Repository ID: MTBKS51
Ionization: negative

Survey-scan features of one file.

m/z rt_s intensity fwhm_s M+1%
162.833 372 6.1e0 3 -
521.331 373 2.1e1 3 -
172.832 373 1.4e1 4 -
854.317 373 8.7e0 6 -
349.087 373 5.8e0 7 -
501.303 374 3.7e1 5 -
791.287 374 1.0e1 5 -
159.861 374 7.1e0 7 -
647.284 374 7.1e0 7 -
223.060 374 2.6e1 5 -
117.929 374 1.2e1 5 -
484.302 374 7.2e0 5 -
116.928 375 5.7e1 5 -
174.876 375 1.3e1 3 -
183.011 375 1.0e1 3 -
103.916 375 1.0e1 6 -
791.395 375 6.1e0 4 -
206.967 375 8.1e0 4 -
809.312 375 5.1e0 5 -
160.845 376 9.9e0 7 -
621.103 376 5.1e0 4 -
821.321 376 4.9e1 3 -
102.948 376 2.5e1 11 -
125.869 376 1.7e1 6 -
695.099 377 1.0e1 4 -
218.867 377 8.1e0 4 -
170.831 378 2.4e1 26 -
690.080 378 1.5e1 6 -
143.865 378 4.1e0 4 -
561.310 378 1.5e1 3 -
134.983 378 7.6e0 5 -
103.920 379 1.1e1 3 -
137.007 380 4.5e1 49 -
146.935 380 1.5e1 5 -
476.089 381 7.1e0 4 -
136.872 381 7.0e0 5 -
223.098 381 2.1e1 5 -
179.104 382 3.8e1 7 -
115.921 382 1.5e1 5 -
168.840 382 1.2e1 6 -
135.115 382 7.1e0 5 -
633.270 382 7.1e0 8 -
803.301 382 2.0e1 6 -
595.113 382 1.7e1 4 -
100.926 382 8.1e0 6 -
159.863 383 8.1e0 7 -
134.894 383 7.5e0 5 -
101.023 383 7.1e0 5 -
488.006 383 5.1e0 6 -
640.098 383 4.1e1 8 -
170.834 383 2.7e1 8 -
691.245 383 2.0e1 7 -
691.081 383 9.1e0 4 -
705.351 383 4.1e0 4 -
605.334 384 1.7e1 6 -
174.830 384 1.2e1 4 -
162.837 384 1.0e1 4 -
519.307 385 2.5e1 4 -
135.120 385 9.0e0 7 -
712.022 385 6.1e0 5 -
438.012 385 1.8e1 3 -
134.868 386 8.4e0 7 -
499.288 386 7.1e0 7 -
709.399 386 6.1e0 5 -
117.926 387 1.3e1 4 -
640.107 387 1.2e1 4 -
134.984 387 1.2e1 11 -
103.918 387 1.2e1 9 -
145.929 387 8.1e0 3 -
197.842 387 5.1e0 4 -
172.828 388 2.1e1 4 -
162.980 388 1.2e1 4 -
160.841 389 1.4e1 8 -
585.326 389 1.1e1 3 -
751.382 389 9.1e0 3 -
118.989 389 8.1e0 8 -
134.892 389 7.2e0 4 -
100.926 389 7.1e0 3 -
479.120 389 5.1e0 5 -
172.831 390 1.7e1 6 -
729.366 390 1.2e1 3 -
114.940 390 1.0e1 5 -
141.870 390 5.1e0 6 -
102.947 390 2.1e1 6 -
117.931 390 1.1e1 3 -
138.873 391 5.7e0 3 -
125.872 391 2.2e1 9 -
223.062 391 4.1e0 6 -
795.271 392 4.1e0 6 -
190.931 392 6.1e0 7 -
162.834 393 1.3e1 7 -
174.826 393 9.8e0 3 -
195.802 393 5.6e0 8 -
749.372 393 7.1e0 6 -
586.327 393 5.1e0 4 -
603.327 394 1.9e1 2 -
207.833 394 7.1e0 4 -
100.927 394 7.0e0 3 -
529.246 395 6.1e0 7 -
183.009 395 1.8e1 18 -
168.839 396 1.5e1 4 -
183.015 396 1.3e1 4 -
102.952 396 1.9e1 4 -
575.286 397 1.0e1 4 -
160.846 397 1.6e1 5 -
134.990 397 1.1e1 5 -
884.432 397 5.1e0 5 -
117.928 398 1.9e1 4 -
162.981 398 1.1e1 7 -
483.298 398 9.1e0 6 -
118.989 398 8.1e0 5 -
485.291 398 7.1e0 4 -
543.308 399 2.1e1 7 -
103.919 399 1.4e1 5 -
100.937 399 1.2e1 4 -
122.896 399 1.1e1 5 -
585.319 399 2.7e1 5 -
603.335 399 2.1e1 5 -
174.826 400 1.4e1 4 -
123.901 400 8.1e0 6 -
228.158 400 7.1e0 3 -
206.976 400 1.3e1 5 -
178.974 400 1.1e1 4 -
161.857 401 1.5e1 4 -
170.832 402 2.5e1 5 -
127.870 402 1.8e1 9 -
114.938 402 7.1e0 4 -
102.947 403 2.6e1 7 -
161.866 403 1.7e1 3 -
117.925 403 1.2e1 6 -
129.866 403 5.1e0 7 -
135.904 403 4.1e0 8 -
160.843 404 2.1e1 3 -
168.834 404 1.7e1 9 -
821.324 405 6.1e0 5 -
162.978 405 1.3e1 12 -
134.871 406 7.1e0 6 -
444.132 407 3.8e1 10 24
162.887 407 4.1e0 5 -
172.830 407 2.5e1 5 -
543.306 407 1.8e1 5 -
114.934 407 7.1e0 5 -
178.977 407 6.8e0 3 -
206.975 408 1.2e1 4 -
141.868 408 6.1e0 8 -
206.835 408 4.1e0 6 -
591.171 408 6.1e0 5 -
145.926 409 1.2e1 3 -
180.857 409 7.3e0 4 -
136.889 409 6.0e0 6 -
101.938 409 6.1e0 6 -
197.801 410 1.5e1 8 -
501.300 410 9.0e0 6 -
168.835 410 1.8e1 5 -
195.813 411 1.5e1 2 -
103.922 412 1.7e1 4 -
134.897 412 1.1e1 7 -
102.946 413 2.2e1 4 -
163.860 413 8.9e0 6 -
160.841 414 1.6e1 5 -
174.820 414 1.1e1 7 -
146.937 414 1.0e1 4 -
118.987 414 7.1e0 5 -
207.835 415 5.0e0 3 -
112.983 415 4.1e0 5 -
178.978 415 9.8e0 5 -
122.893 416 8.1e0 5 -
483.302 416 7.1e0 4 -
129.865 417 5.1e0 5 -
168.834 417 2.3e1 14 -
163.865 417 1.2e1 4 -
114.931 417 9.4e0 5 -
182.865 417 4.1e0 5 -
145.932 418 8.3e0 4 -
688.319 418 6.9e0 5 -
127.867 418 1.8e1 7 -
199.808 418 1.0e1 6 -
136.870 418 9.6e0 5 -
151.874 418 6.1e0 3 -
161.862 419 2.2e1 5 -
729.353 419 1.2e1 4 -
160.843 420 2.1e1 9 -
206.964 420 1.4e1 3 -
172.830 421 2.7e1 12 -
127.871 422 1.7e1 18 -
195.808 422 1.5e1 4 -
114.935 422 6.1e0 6 -
178.975 423 7.1e0 8 -
102.944 424 2.1e1 5 -
206.969 424 1.1e1 6 -
162.838 425 2.7e1 5 -
173.865 425 1.1e1 4 -
164.831 425 8.1e0 5 -
101.937 425 7.1e0 4 -
183.010 425 1.4e1 6 -
689.354 427 9.1e0 6 -
168.831 428 1.7e1 3 -
114.931 428 1.0e1 6 -
143.867 428 9.1e0 7 -
102.949 428 2.0e1 9 -
